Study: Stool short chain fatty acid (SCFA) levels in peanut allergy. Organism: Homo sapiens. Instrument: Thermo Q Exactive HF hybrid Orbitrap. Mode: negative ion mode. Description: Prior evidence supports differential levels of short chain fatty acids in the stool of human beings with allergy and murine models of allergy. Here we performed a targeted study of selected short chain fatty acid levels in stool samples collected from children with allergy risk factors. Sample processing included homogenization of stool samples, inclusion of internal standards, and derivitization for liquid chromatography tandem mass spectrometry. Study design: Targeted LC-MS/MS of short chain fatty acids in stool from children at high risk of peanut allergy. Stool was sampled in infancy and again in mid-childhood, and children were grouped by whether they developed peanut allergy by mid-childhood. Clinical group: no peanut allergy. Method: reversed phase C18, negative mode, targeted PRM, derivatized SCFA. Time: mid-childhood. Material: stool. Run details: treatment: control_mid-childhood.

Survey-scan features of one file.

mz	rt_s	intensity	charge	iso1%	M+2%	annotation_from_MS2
206.9718	415	1.2e5	-	-	-
295.0792	415	4.0e4	-	-	-
176.9509	415	2.8e4	-	-	-
248.0738	416	1.9e5	-	-	-
250.0709	416	5.7e4	-	-	-
297.0795	416	4.7e4	-	-	-
228.9021	416	3.6e4	-	-	-
227.0917	416	3.3e5	-	-	-
210.0759	416	4.0e4	-	-	-
238.9308	416	1.6e5	-	-	-
458.1601	417	4.3e4	-	-	-
213.1591	417	2.3e5	1	10	-
213.0489	417	1.8e5	-	-	-
209.0691	417	1.1e5	-	-	-
329.1422	417	6.4e4	-	-	-
197.0421	417	4.9e4	-	-	-
422.1834	417	3.8e4	-	-	-
208.0718	417	8.4e6	1	10	1
244.0487	417	8.6e5	1	10	33
172.9400	417	5.7e4	-	-	-
254.0774	418	3.9e4	-	-	-
276.0594	418	3.7e4	-	-	-
271.0679	418	2.7e5	1	11	-
322.0649	418	3.1e4	-	-	-
238.9309	419	1.8e5	-	-	-
304.9627	419	3.8e4	-	-	-
228.0951	422	4.2e4	-	-	-
205.8387	424	5.8e4	-	-	-
217.8646	426	3.9e4	-	-	-
319.0791	426	3.2e4	-	-	-
215.8676	430	6.0e4	-	-	-
341.0884	433	1.8e5	1	20	-
409.0758	433	2.8e4	1	25	-
343.1213	434	5.0e4	1	22	-
207.8358	435	6.0e4	-	-	-
299.0952	439	4.2e4	-	-	-
329.1422	439	1.0e5	-	-	-
266.0777	440	3.7e4	-	-	-
260.0436	441	6.9e5	1	9	1
306.0490	441	3.9e5	1	10	-
296.0201	441	8.6e4	1	10	28
323.0391	441	4.8e4	-	-	-
272.0342	446	2.9e5	1	9	4
210.0511	449	5.6e4	1	10	-
227.0342	449	3.3e4	-	-	-
321.1912	453	4.6e4	-	-	-
378.1664	456	2.8e4	1	21	-
173.9250	464	3.5e4	-	-	-
220.0719	466	8.4e4	1	12	-
265.9251	468	7.3e4	1	6	15
223.0943	472	3.3e4	-	-	-
280.0933	473	2.3e5	1	13	-
343.0889	473	4.9e4	1	13	-
327.1266	474	7.0e4	-	-	-
163.8961	474	3.5e4	-	-	-
201.1122	475	1.6e5	1	13	-
341.1421	475	3.5e4	1	21	-
286.0829	477	1.6e5	1	15	-
332.0883	477	5.6e4	-	-	-
349.0784	477	4.9e4	-	-	-
277.0461	477	9.9e4	1	14	-
173.9952	477	5.0e4	1	10	31
193.0860	478	4.6e4	1	15	-
225.0460	481	9.9e4	-	-	-
313.1110	481	8.5e4	-	-	-
343.1578	482	1.1e5	-	-	-
224.1004	482	8.8e4	-	-	-
228.1248	482	6.2e4	-	-	-
222.0877	482	8.3e4	-	-	-	C10H12N3O3-
339.0994	483	1.5e5	1	15	-
170.9430	483	1.3e5	-	-	-
361.0815	483	3.5e4	-	-	-
307.0308	483	2.9e4	-	-	-
288.1023	483	1.8e6	1	12	1
370.0289	483	1.4e5	-	-	-
355.1696	483	7.1e4	-	-	-
315.1384	483	6.2e4	-	-	-
360.0003	483	5.9e4	-	-	-
343.0424	483	5.6e4	-	-	-
329.0271	483	3.3e4	-	-	-
395.0192	483	3.0e4	-	-	-
225.1063	484	9.6e7	1	10	1
261.0833	484	9.8e6	1	11	33
226.1039	484	8.5e5	1	11	6
451.2210	484	6.4e5	1	21	-
271.1122	484	5.6e5	1	13	-
293.0941	484	4.6e5	1	14	-
487.1976	484	3.5e5	1	19	37
438.0163	484	2.7e5	1	12	-
323.0834	484	1.8e5	-	-	-
323.0741	484	7.4e4	-	-	-
224.2127	484	7.1e4	-	-	-
327.0318	484	6.7e4	-	-	-
260.0770	484	5.1e4	-	-	-
264.0775	484	3.9e4	-	-	-
182.1002	484	3.1e4	-	-	-
262.0809	485	9.6e4	-	-	-
311.0953	485	8.4e4	-	-	-
323.9949	485	7.9e4	-	-	-
172.9401	485	5.8e4	-	-	-
349.9714	485	5.7e4	-	-	-
333.9375	485	5.5e4	-	-	-
444.1266	485	3.4e4	-	-	-
305.0327	485	3.1e4	-	-	-
289.0994	485	2.8e4	-	-	-
199.0577	485	2.7e4	-	-	-
224.1004	485	3.7e5	-	-	-
351.9685	485	3.9e4	-	-	-
317.0028	485	3.8e4	-	-	-
436.8762	485	3.3e4	-	-	-
448.2024	485	2.7e4	-	-	-
222.0878	486	1.5e6	1	12	-	C10H12N3O3-
225.1684	486	2.6e5	-	-	-
258.0645	486	1.5e5	1	10	34
328.9030	487	3.3e4	-	-	-
205.8387	487	4.3e4	-	-	-
207.8359	488	3.5e4	-	-	-
229.1313	488	2.0e5	1	12	-
290.0365	489	3.1e4	-	-	-
255.9212	489	2.9e4	-	-	-
254.0598	489	1.8e5	1	15	-
289.0993	490	2.9e4	-	-	-
170.9430	490	1.5e5	-	-	-
351.9684	490	3.2e4	-	-	-
321.9971	490	9.9e4	-	-	-
315.1384	490	6.1e4	-	-	-
294.0975	490	5.2e4	-	-	-
380.1011	490	1.2e5	-	-	-
407.1202	490	6.3e4	-	-	-
317.0029	490	2.9e4	-	-	-
451.2210	491	6.1e5	1	19	-
327.0318	491	7.4e4	-	-	-
305.0329	491	3.1e4	-	-	-
307.0307	491	2.7e4	-	-	-
225.1062	491	7.8e7	1	10	1
261.0833	491	8.3e6	1	11	32
288.1023	491	1.7e6	1	11	-
271.1122	491	6.5e5	1	12	-
293.0941	491	4.1e5	-	-	-
344.1244	491	3.6e5	1	24	-
487.1976	491	3.6e5	1	22	33
390.1300	491	3.2e5	1	21	-
198.9354	491	2.9e5	-	-	-
262.0808	491	9.5e4	-	-	-
349.9713	491	5.8e4	-	-	-
382.0982	491	3.6e4	-	-	-
361.0815	491	3.4e4	-	-	-
224.2125	491	3.4e4	-	-	-
264.0774	491	3.3e4	-	-	-
339.0868	491	3.0e4	-	-	-
226.1037	491	8.2e5	-	-	-
224.1003	491	2.5e5	-	-	-
164.9558	491	2.3e5	-	-	-
370.0289	491	1.7e5	1	13	-
339.0993	491	1.6e5	-	-	-
360.0003	491	7.1e4	-	-	-
412.1118	491	7.0e4	-	-	-
343.0423	491	4.9e4	-	-	-
182.1002	491	3.9e4	-	-	-
152.0452	491	3.7e4	-	-	-
438.0162	492	2.1e5	1	18	-
323.0834	492	1.9e5	1	15	-
485.1822	492	3.1e4	-	-	-
448.2022	492	1.7e5	1	28	-
323.0742	492	7.0e4	-	-	-
355.1696	492	5.8e4	-	-	-
329.0272	492	3.7e4	-	-	-
396.8903	492	3.3e4	-	-	-
260.0770	492	2.9e4	-	-	-
224.1003	492	2.3e5	-	-	-
403.1000	492	2.2e5	1	17	-
178.9766	492	1.4e5	-	-	-
206.9718	492	1.3e5	-	-	-
290.0753	492	7.2e4	-	-	-
286.0868	492	3.6e4	-	-	-
222.0878	493	1.3e7	1	11	1
258.0645	493	1.3e6	1	11	31	C10H13ClN3O3-
223.0850	493	1.7e5	-	-	-
484.1789	493	9.8e4	-	-	-
434.9975	493	3.4e4	-	-	-
225.1643	493	1.8e5	-	-	-
268.0933	493	7.1e4	-	-	-
336.0807	493	3.5e4	-	-	-
367.0100	493	3.3e4	-	-	-
285.0835	494	3.1e5	-	-	-
458.1423	494	2.1e5	1	23	-
222.1456	495	2.9e4	-	-	-
323.0564	498	3.8e4	1	14	-
255.0691	498	3.2e5	1	13	-
313.1110	498	5.5e4	-	-	-
228.1597	498	3.8e4	-	-	-
325.0936	499	1.7e5	1	19	-
197.0749	501	4.9e4	-	-	-
163.8962	504	4.1e4	-	-	-
343.1578	507	2.6e5	1	20	6
411.1453	507	3.5e4	1	20	-
306.0726	508	3.8e4	1	20	-
363.0941	508	3.4e4	1	24	-
300.0983	509	6.2e4	1	16	-
346.1038	509	4.0e4	1	20	-
207.8358	511	5.0e4	-	-	-
222.0512	518	4.0e4	-	-	-
456.1267	519	1.0e5	1	19	-
279.0844	519	6.8e4	-	-	-
379.2331	519	9.8e4	-	-	-
387.1053	520	1.3e5	-	-	-
211.0967	520	3.1e5	1	12	-
257.1025	520	4.8e4	-	-	-
329.1422	521	5.1e4	1	18	-
341.1421	522	8.3e4	-	-	-
355.1579	525	4.3e4	-	-	-
357.1735	525	1.4e5	1	20	7
327.1265	529	9.3e4	1	18	-
205.8387	529	5.6e4	-	-	-
217.8647	529	3.1e4	-	-	-
165.9778	529	6.3e4	-	-	-
263.8770	529	5.7e4	-	-	-
265.8748	529	3.1e4	-	-	-
357.1372	530	1.2e5	1	20	6
343.1214	530	5.0e4	1	17	-
322.1403	534	3.2e4	-	-	-
401.1208	536	8.6e5	1	18	2
437.0974	536	1.6e5	1	19	34
464.1162	536	1.6e5	1	22	-
357.1735	536	1.3e5	1	22	-
469.1081	536	4.6e4	1	22	-
237.1101	537	4.7e4	-	-	-
215.1280	538	2.5e5	1	15	-
213.0144	540	9.3e4	-	-	-
341.1422	540	1.9e5	1	19	6
311.0954	541	3.3e4	-	-	-
211.0967	543	6.6e4	-	-	-
357.1736	545	1.4e5	1	20	-
401.1208	546	6.5e4	1	20	-
325.1109	547	6.3e4	1	19	-
281.1367	547	4.8e4	-	-	-
245.1599	547	5.2e5	1	12	-
308.1557	547	5.1e4	1	9	-
192.9278	548	1.1e5	-	-	-
171.9795	548	8.3e4	-	-	-
244.1536	548	6.5e4	-	-	-
311.1317	549	1.4e5	1	20	6
299.1591	550	2.9e4	-	-	-
355.1214	550	3.8e4	1	24	-
275.0744	551	2.9e4	-	-	-
299.0991	551	9.8e4	1	12	-
236.1034	552	1.3e6	1	12	1
183.0036	552	1.2e5	1	6	-
272.0804	552	9.8e4	1	12	34
299.1593	552	3.1e4	-	-	-
313.1651	553	1.1e5	1	25	-
427.0766	553	3.7e4	-	-	-
335.1917	554	6.7e4	-	-	-
309.1527	554	5.6e4	-	-	-
307.0500	554	4.2e4	-	-	-
448.0410	554	4.1e4	-	-	-
281.1366	555	9.6e6	1	12	30
308.1557	555	2.3e6	1	12	2
246.1573	555	9.0e5	1	9	7
343.1367	555	2.1e5	1	17	-
458.0698	555	2.0e5	1	18	-
242.1760	555	1.6e5	1	22	-
390.0825	555	1.6e5	-	-	-
363.0959	555	1.1e5	-	-	-
342.0505	555	8.7e4	-	-	-
282.1339	555	8.4e4	-	-	-
343.1274	555	7.4e4	-	-	-
370.0247	555	5.7e4	-	-	-
375.2230	555	5.7e4	-	-	-
372.0219	555	4.8e4	-	-	-
297.1132	555	3.9e4	-	-	-
415.0726	555	3.5e4	-	-	-
284.1308	555	3.0e4	-	-	-
349.0806	555	2.9e4	-	-	-
245.1597	556	8.5e7	1	12	1
491.3276	556	1.0e6	1	21	4
291.1655	556	9.9e5	1	15	-
313.1474	556	6.3e5	1	14	-
282.1275	556	4.0e5	-	-	-
490.3214	556	2.5e5	-	-	-
290.1593	556	1.2e5	-	-	-
381.1348	556	6.9e4	-	-	-
489.3151	556	6.7e4	-	-	-
380.0537	556	6.4e4	-	-	-
344.0482	556	6.1e4	-	-	-
389.0763	556	3.0e4	-	-	-
244.1538	556	1.1e7	-	-	-
243.1477	556	1.5e6	-	-	-
280.1304	556	1.1e6	-	-	-
359.1529	556	1.5e5	1	18	-
337.0565	556	3.7e4	-	-	-
359.1403	556	3.1e4	-	-	-
327.0840	556	3.0e4	-	-	-
229.1647	556	2.8e4	-	-	-
279.1241	556	1.5e5	-	-	-
347.0850	556	7.0e4	-	-	-
343.0585	556	3.1e4	-	-	-
307.1493	557	3.0e5	-	-	-
312.1411	557	6.5e4	-	-	-
362.9403	557	3.2e4	-	-	-
457.0636	557	3.1e4	-	-	-
242.1414	557	2.2e5	-	-	-
170.9430	557	1.1e5	-	-	-
306.1430	557	5.4e4	-	-	-
299.1592	558	2.9e4	-	-	-
236.1034	559	1.4e6	1	13	1
272.0803	559	1.2e5	1	11	34
315.1232	560	4.4e4	1	19	-
299.0990	560	9.4e4	1	15	-
225.1488	560	1.5e5	1	16	-
299.1593	560	3.3e4	-	-	-
170.9431	561	1.1e5	-	-	-
409.0896	561	6.0e4	1	20	-
163.8961	561	3.2e4	-	-	-
215.0090	563	2.9e4	-	-	-
357.1736	563	3.0e5	1	21	5
425.1610	563	3.9e4	-	-	-
207.8358	564	4.5e4	-	-	-
445.0719	564	3.2e4	1	18	-
367.0556	564	2.0e5	1	14	34
331.0790	564	1.1e6	1	14	1
394.0745	564	3.0e5	1	16	2
377.0845	564	9.9e4	1	20	-
399.0663	564	8.8e4	1	15	-
205.8387	566	4.7e4	-	-	-
371.1527	566	1.7e5	1	18	5
417.1162	566	5.2e4	1	19	-
217.8647	567	2.8e4	-	-	-
427.1000	567	4.6e5	1	19	2
490.0958	567	4.0e4	1	19	-
463.0770	567	3.0e4	-	-	-
355.1213	567	3.7e4	-	-	-
495.0876	567	3.2e4	-	-	-
459.1265	567	3.1e4	-	-	-
239.0546	568	4.1e4	-	-	-
270.0882	568	8.7e4	-	-	-
357.1735	569	3.4e5	1	19	-
355.1579	569	1.0e5	1	24	-
269.0849	569	6.1e5	-	-	-
337.0722	569	7.1e4	-	-	-
425.1610	569	4.1e4	1	26	-
271.0805	569	3.1e4	-	-	-
321.0465	570	2.9e4	-	-	-
198.9354	571	1.8e5	-	-	-
276.0962	571	9.7e4	-	-	-
297.1278	571	8.5e4	-	-	-
341.0473	571	8.2e4	-	-	-
363.9873	571	6.8e4	-	-	-
338.0108	571	6.3e4	-	-	-
337.0899	571	6.1e4	-	-	-
329.1540	571	5.7e4	-	-	-
343.0428	571	3.8e4	-	-	-
409.0349	571	3.8e4	-	-	-
337.0209	571	3.3e4	-	-	-
239.1220	571	9.4e7	1	11	-
275.0991	571	9.3e6	1	12	32
302.1179	571	2.2e6	1	11	-
479.2522	571	1.4e6	1	23	3
285.1278	571	1.1e6	1	12	-
240.1195	571	9.7e5	1	9	6
307.1097	571	5.8e5	1	16	-
337.0992	571	1.8e5	1	18	-
353.1151	571	1.6e5	1	15	-
336.0129	571	1.1e5	-	-	-
357.0581	571	9.4e4	-	-	-
374.0159	571	7.2e4	-	-	-
365.9839	571	4.8e4	-	-	-
278.0928	571	4.0e4	-	-	-
299.1316	571	3.9e4	-	-	-
303.1154	571	3.8e4	-	-	-
353.1027	571	3.8e4	-	-	-
376.0129	571	3.0e4	-	-	-
298.1514	571	2.9e4	-	-	-
257.9181	571	2.8e4	-	-	-
452.0320	571	2.1e5	1	20	-
384.0447	571	2.0e5	-	-	-
375.0972	571	5.2e4	-	-	-
152.0452	571	2.8e4	-	-	-
238.1162	572	4.0e5	-	-	-
274.0928	572	5.7e4	-	-	-
369.1851	572	4.9e4	-	-	-
476.2333	572	4.5e4	-	-	-
331.0187	572	4.0e4	-	-	-
311.1317	572	2.0e5	1	23	-
236.1036	572	1.8e6	1	11	-
379.1191	572	2.9e4	-	-	-
272.0803	573	1.7e5	-	-	-
274.0775	573	7.5e4	-	-	-
299.0991	573	5.7e4	-	-	-
299.1591	574	3.2e4	-	-	-
341.1421	575	7.4e4	-	-	-
256.0721	575	5.4e4	1	17	-
241.1438	576	1.0e5	1	16	-
252.9232	576	3.0e4	-	-	-
250.9261	577	4.7e4	-	-	-
239.1279	579	3.4e4	-	-	-
265.1474	580	2.3e5	1	15	-
437.2748	580	6.9e4	-	-	-
318.0917	581	3.1e4	-	-	-
440.1316	582	4.5e4	1	24	-
